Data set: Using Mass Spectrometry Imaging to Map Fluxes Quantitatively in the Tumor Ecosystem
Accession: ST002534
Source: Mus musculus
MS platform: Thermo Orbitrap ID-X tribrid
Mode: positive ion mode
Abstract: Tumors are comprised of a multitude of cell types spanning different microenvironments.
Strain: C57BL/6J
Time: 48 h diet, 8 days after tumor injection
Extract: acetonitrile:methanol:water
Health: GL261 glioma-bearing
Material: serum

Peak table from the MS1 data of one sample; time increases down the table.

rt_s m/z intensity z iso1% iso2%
333 410.238 9.1e3 - - -
335 188.035 8.1e4 - - -
335 101.017 7.9e4 - - -
335 160.139 6.3e4 - - -
335 286.119 5.5e4 - - -
335 129.066 4.0e4 - - -
335 105.070 3.8e4 - - -
335 261.099 3.8e4 - - -
335 201.102 3.6e4 - - -
335 203.183 3.5e4 - - -
335 74.024 3.4e4 - - -
335 282.279 3.2e4 - - -
335 75.026 3.0e4 - - -
335 162.009 3.0e4 - - -
335 144.986 2.8e4 - - -
335 211.133 2.6e4 - - -
335 125.096 2.5e4 - - -
335 154.086 2.0e4 - - -
335 324.846 2.0e4 - - -
335 139.112 2.0e4 - - -
335 92.016 1.9e4 - - -
335 107.086 1.8e4 - - -
335 532.384 1.8e4 - - -
335 214.144 1.7e4 - - -
335 250.941 1.7e4 - - -
335 338.342 1.7e4 - - -
335 130.966 1.7e4 - - -
335 212.164 1.6e4 - - -
335 120.056 1.5e4 - - -
335 209.165 1.4e4 - - -
335 135.081 1.4e4 - - -
335 237.149 1.4e4 - - -
335 187.126 1.3e4 - - -
335 129.055 1.2e4 - - -
335 537.535 1.2e4 - - -
335 420.213 1.2e4 - - -
335 290.160 1.1e4 - - -
335 99.080 1.0e4 - - -
335 400.305 9.8e3 - - -
335 151.061 8.9e3 - - -
337 147.984 6.5e4 - - -
337 122.094 2.5e4 - - -
337 178.107 1.7e4 - - -
337 170.056 1.4e4 - - -
337 173.117 1.3e4 - - -
339 211.088 5.5e4 - - -
339 469.938 2.0e4 - - -
339 172.170 8.7e3 - - -
339 81.053 7.9e3 - - -
341 99.055 2.5e4 - - -
341 306.155 1.8e4 - - -
341 283.042 1.8e4 - - -
341 190.119 1.7e4 - - -
341 276.196 1.7e4 - - -
341 290.100 1.7e4 - - -
341 268.104 1.4e4 - - -
341 97.040 1.1e4 - - -
341 228.232 1.0e4 - - -
341 318.191 1.0e4 - - -
341 149.132 9.8e3 - - -
341 87.092 9.2e3 - - -
344 112.076 9.3e4 - - -
344 148.097 5.3e4 - - -
344 226.180 2.2e4 - - -
344 197.090 2.2e4 - - -
344 113.035 1.4e4 - - -
344 547.915 1.3e4 - - -
344 552.871 1.2e4 - - -
344 391.960 1.2e4 - - -
344 140.107 1.1e4 - - -
344 133.101 1.1e4 - - -
344 158.081 1.1e4 - - -
344 161.096 1.0e4 - - -
344 451.927 9.4e3 - - -
344 182.190 8.8e3 - - -
344 135.117 8.8e3 - - -
344 177.127 8.2e3 - - -
344 352.197 7.8e3 - - -
344 213.112 7.6e3 - - -
344 181.142 7.4e3 - - -
344 210.134 6.9e3 - - -
346 86.060 8.5e4 - - -
346 365.174 2.1e4 - - -
346 314.915 1.4e4 - - -
346 365.105 1.1e4 - - -
346 168.096 9.1e3 - - -
346 278.175 8.7e3 - - -
346 168.102 7.5e3 - - -
346 232.101 7.3e3 - - -
346 416.215 7.2e3 - - -
348 117.066 5.2e4 - - -
348 206.063 4.7e4 - - -
348 248.095 4.0e4 - - -
348 203.053 2.7e4 - - -
348 250.051 2.3e4 - - -
348 236.938 2.2e4 - - -
348 391.024 2.1e4 - - -
348 193.122 1.3e4 - - -
348 336.202 9.6e3 - - -
348 198.953 9.6e3 - - -
348 221.117 8.9e3 - - -
348 133.105 8.8e3 - - -
348 304.175 8.5e3 - - -
348 149.060 8.3e3 - - -
348 200.128 7.6e3 - - -
350 209.073 1.6e5 - - -
350 137.046 8.0e4 - - -
350 204.123 7.5e4 - - -
350 395.156 2.4e4 - - -
350 208.069 2.2e4 - - -
350 392.146 2.0e4 - - -
350 204.056 2.0e4 - - -
350 205.059 1.8e4 - - -
350 386.068 1.8e4 - - -
350 287.050 1.5e4 - - -
350 195.088 1.3e4 - - -
350 225.047 1.1e4 - - -
350 99.092 1.0e4 - - -
350 254.948 7.1e3 - - -
352 90.055 1.4e5 - - -
352 176.971 7.0e4 - - -
352 176.128 7.0e4 - - -
352 313.046 3.0e4 - - -
352 207.066 2.4e4 - - -
352 282.095 1.5e4 - - -
352 214.099 1.1e4 - - -
352 163.133 1.1e4 - - -
352 307.095 1.1e4 - - -
354 201.107 1.3e5 - - -
354 198.097 7.7e4 - - -
354 398.187 7.6e4 - - -
354 200.104 7.2e4 - - -
354 203.114 6.7e4 - - -
354 199.101 6.5e4 - - -
354 202.111 6.3e4 - - -
354 186.107 5.3e4 - - -
354 395.177 4.7e4 - - -
354 134.081 4.2e4 - - -
354 298.956 3.8e4 - - -
354 392.166 3.7e4 - - -
354 394.173 3.1e4 - - -
354 393.170 3.1e4 - - -
354 403.142 3.1e4 - - -
354 400.132 2.3e4 - - -
354 396.180 2.1e4 - - -
354 397.183 2.1e4 - - -
354 397.122 1.8e4 - - -
354 391.163 1.7e4 - - -
354 398.125 1.5e4 - - -
354 183.097 1.4e4 - - -
354 399.129 1.3e4 - - -
354 349.100 1.3e4 - - -
354 390.160 1.3e4 - - -
354 151.070 1.3e4 - - -
354 180.087 1.1e4 - - -
354 133.059 9.7e3 - - -
357 126.066 2.9e4 - - -
357 878.845 7.6e3 - - -
359 204.123 7.0e4 - - -
359 137.046 5.0e4 - - -
359 500.218 2.0e4 - - -
361 120.068 1.4e5 1 15 -
361 306.149 9.7e4 - - -
361 252.144 5.6e4 - - -
361 315.149 4.9e4 - - -
361 74.061 4.7e4 - - -
361 98.060 4.1e4 - - -
361 303.139 3.1e4 - - -
361 316.153 2.6e4 - - -
361 317.156 2.5e4 - - -
361 318.159 2.1e4 - - -
361 312.139 2.0e4 - - -
361 314.146 2.0e4 - - -
361 102.058 1.8e4 - - -
361 198.043 1.4e4 - - -
361 313.143 1.4e4 - - -
361 212.101 1.2e4 - - -
361 122.101 1.2e4 - - -
363 120.068 1.8e5 1 12 49
363 745.139 1.1e5 - - -
363 126.018 6.0e4 - - -
363 370.095 5.9e4 - - -
363 102.057 4.9e4 - - -
363 120.070 4.6e4 - - -
363 74.061 3.7e4 - - -
363 315.137 2.3e4 - - -
363 302.135 2.2e4 - - -
363 304.142 1.7e4 - - -
363 300.129 1.5e4 - - -
363 877.944 1.4e4 - - -
363 110.007 1.2e4 - - -
363 223.014 9.4e3 - - -
365 311.124 1.5e5 - - -
365 127.021 1.3e5 - - -
365 626.081 1.0e5 1 23 20
365 253.032 9.4e4 - - -
365 313.130 8.6e4 - - -
365 312.127 8.6e4 - - -
365 314.134 5.8e4 - - -
365 120.069 5.1e4 - - -
365 120.070 2.7e4 - - -
365 351.158 2.3e4 - - -
365 383.204 2.2e4 - - -
365 252.073 2.2e4 - - -
365 253.076 2.0e4 - - -
365 120.072 1.9e4 - - -
365 305.146 1.9e4 - - -
365 273.018 1.8e4 - - -
365 254.080 1.6e4 - - -
365 384.207 1.5e4 - - -
365 120.060 1.3e4 - - -
365 131.082 7.4e3 - - -
367 127.019 4.4e4 - - -
367 751.095 3.2e4 - - -
367 393.078 3.1e4 - - -
367 518.093 2.6e4 - - -
367 126.017 1.9e4 - - -
367 127.028 1.6e4 - - -
369 174.087 1.6e5 - - -
369 191.103 4.7e4 - - -
371 201.107 1.8e5 1 24 -
371 105.110 1.6e5 - - -
371 452.179 1.5e5 - - -
371 336.087 1.4e5 - - -
371 135.076 1.3e5 - - -
371 262.117 1.3e5 - - -
371 198.097 1.3e5 - - -
371 203.114 1.2e5 - - -
371 294.095 1.2e5 - - -
371 250.150 1.2e5 - - -
371 114.055 1.1e5 - - -
371 143.049 1.0e5 - - -
371 200.104 1.0e5 - - -
371 190.107 1.0e5 - - -
371 222.144 1.0e5 - - -
371 199.101 1.0e5 - - -
371 345.078 8.9e4 - - -
371 283.102 7.4e4 - - -
371 398.187 6.8e4 - - -
371 387.180 6.8e4 - - -
371 68.049 6.4e4 - - -
371 121.089 6.4e4 - - -
371 122.098 6.1e4 - - -
371 876.741 5.9e4 - - -
371 122.099 4.8e4 - - -
371 108.068 4.7e4 - - -
371 214.180 4.5e4 - - -
371 136.079 4.5e4 - - -
371 877.149 4.4e4 - - -
371 215.175 4.1e4 - - -
371 88.076 4.0e4 - - -
371 269.248 3.7e4 - - -
371 193.122 3.7e4 - - -
371 394.173 3.7e4 - - -
371 124.103 3.6e4 - - -
371 89.042 3.4e4 - - -
371 206.154 3.1e4 - - -
373 218.080 1.7e5 - - -
373 87.055 1.6e5 - - -
373 98.984 1.6e5 - - -
373 280.092 1.6e5 1 16 -
373 132.085 1.4e5 - - -
373 173.410 1.2e5 - - -
373 312.104 1.1e5 - - -
373 209.073 1.0e5 - - -
373 261.128 9.9e4 - - -
373 332.331 9.6e4 - - -
373 125.000 7.6e4 - - -
373 313.108 6.9e4 - - -
373 275.135 6.4e4 - - -
373 274.132 6.1e4 - - -
373 133.063 6.0e4 - - -
373 878.445 5.6e4 2 160 -
373 878.646 5.4e4 - - -
373 395.177 5.2e4 - - -
373 148.043 5.2e4 - - -
373 282.099 4.8e4 - - -
373 125.060 4.6e4 - - -
373 488.358 4.3e4 - - -
373 127.033 4.1e4 - - -
373 125.107 3.3e4 - - -
373 75.056 2.2e4 - - -
375 132.071 1.5e5 - - -
375 279.149 1.4e5 - - -
375 90.057 8.2e4 - - -
377 132.068 1.7e5 - - -
377 877.344 1.7e4 - - -
379 87.055 1.6e5 - - -
379 263.146 8.3e4 - - -
379 131.163 4.8e4 - - -
379 343.165 2.8e4 - - -
379 117.076 2.6e4 - - -
379 876.542 1.9e4 - - -
381 152.074 1.7e5 - - -
381 110.071 1.2e5 - - -
381 153.077 9.3e4 - - -
381 132.091 8.1e4 - - -
381 132.095 6.2e4 - - -
381 132.096 5.0e4 - - -
381 145.178 4.7e4 - - -
381 154.059 4.1e4 - - -
381 72.055 4.0e4 - - -
381 287.050 3.7e4 - - -
381 136.048 3.0e4 - - -
381 235.025 2.2e4 - - -
381 107.086 1.2e4 - - -
383 110.027 1.4e5 - - -
383 129.066 1.2e5 - - -
383 131.072 3.2e4 - - -
383 210.054 1.7e4 - - -
385 191.122 1.0e5 - - -
385 249.108 8.2e4 - - -
385 251.115 3.6e4 - - -
390 147.073 1.6e5 - - -
390 180.138 1.5e5 - - -
390 174.075 9.1e4 - - -
390 222.079 7.2e4 - - -
390 319.141 7.0e4 - - -
390 387.180 6.8e4 - - -
390 166.098 6.0e4 - - -
390 180.102 5.8e4 - - -
390 139.123 5.4e4 - - -
390 127.073 5.3e4 - - -
390 153.054 5.2e4 - - -
390 112.039 4.9e4 - - -
390 116.037 4.9e4 - - -
390 126.055 4.6e4 - - -
390 287.136 4.1e4 - - -
390 185.032 3.8e4 - - -
390 152.051 3.8e4 - - -
390 139.075 3.5e4 - - -
390 227.060 3.5e4 - - -
390 193.047 3.5e4 - - -
390 211.133 3.3e4 - - -
390 192.044 3.3e4 - - -
390 145.097 3.2e4 - - -
390 89.115 3.1e4 - - -
390 204.138 3.0e4 - - -
390 82.048 2.9e4 - - -
390 154.038 2.8e4 - - -
390 106.065 2.6e4 - - -
390 165.091 2.5e4 - - -
390 102.091 2.4e4 - - -
390 143.154 2.0e4 - - -
390 154.123 2.0e4 - - -
390 209.117 2.0e4 - - -
390 125.096 1.9e4 - - -
390 212.164 1.9e4 - - -
390 166.107 1.8e4 - - -
390 215.175 1.8e4 - - -
390 187.039 1.8e4 - - -
392 104.081 1.7e5 - - -
392 114.091 1.6e5 - - -
392 111.055 1.5e5 - - -
392 132.102 1.4e5 - - -
392 152.071 1.4e5 - - -
392 192.102 1.4e5 - - -
392 104.062 1.4e5 - - -
392 105.084 1.4e5 - - -
392 171.149 1.3e5 1 11 -
392 194.085 1.3e5 - - -
392 116.143 1.3e5 - - -
392 160.108 1.3e5 - - -
392 105.045 1.3e5 - - -
392 195.123 1.2e5 - - -
392 162.128 1.2e5 1 18 -
392 149.077 1.1e5 - - -
392 149.087 1.1e5 - - -
392 146.092 1.1e5 - - -
392 189.123 1.1e5 - - -
392 103.955 1.1e5 - - -
392 91.054 1.1e5 - - -
392 178.123 1.1e5 - - -
392 299.166 1.1e5 - - -
392 125.071 1.0e5 - - -
392 152.107 9.8e4 - - -
392 415.211 9.7e4 - - -
392 453.344 9.4e4 - - -
392 151.096 9.3e4 - - -
392 82.065 8.9e4 - - -
392 81.048 8.9e4 - - -
392 98.060 8.8e4 - - -
392 372.319 8.4e4 - - -
392 174.128 8.4e4 - - -
392 81.053 8.4e4 - - -
392 318.138 7.9e4 - - -
392 105.070 7.6e4 - - -
392 107.060 7.5e4 - - -
392 139.095 7.4e4 - - -
392 120.081 7.4e4 - - -
392 148.112 7.2e4 - - -
392 169.086 7.2e4 - - -
392 250.119 6.9e4 - - -
392 105.954 6.9e4 - - -
392 172.116 6.9e4 - - -
392 136.062 6.8e4 - - -
392 173.072 6.7e4 - - -
392 111.081 6.6e4 - - -
392 151.084 6.6e4 - - -
392 100.112 6.5e4 - - -
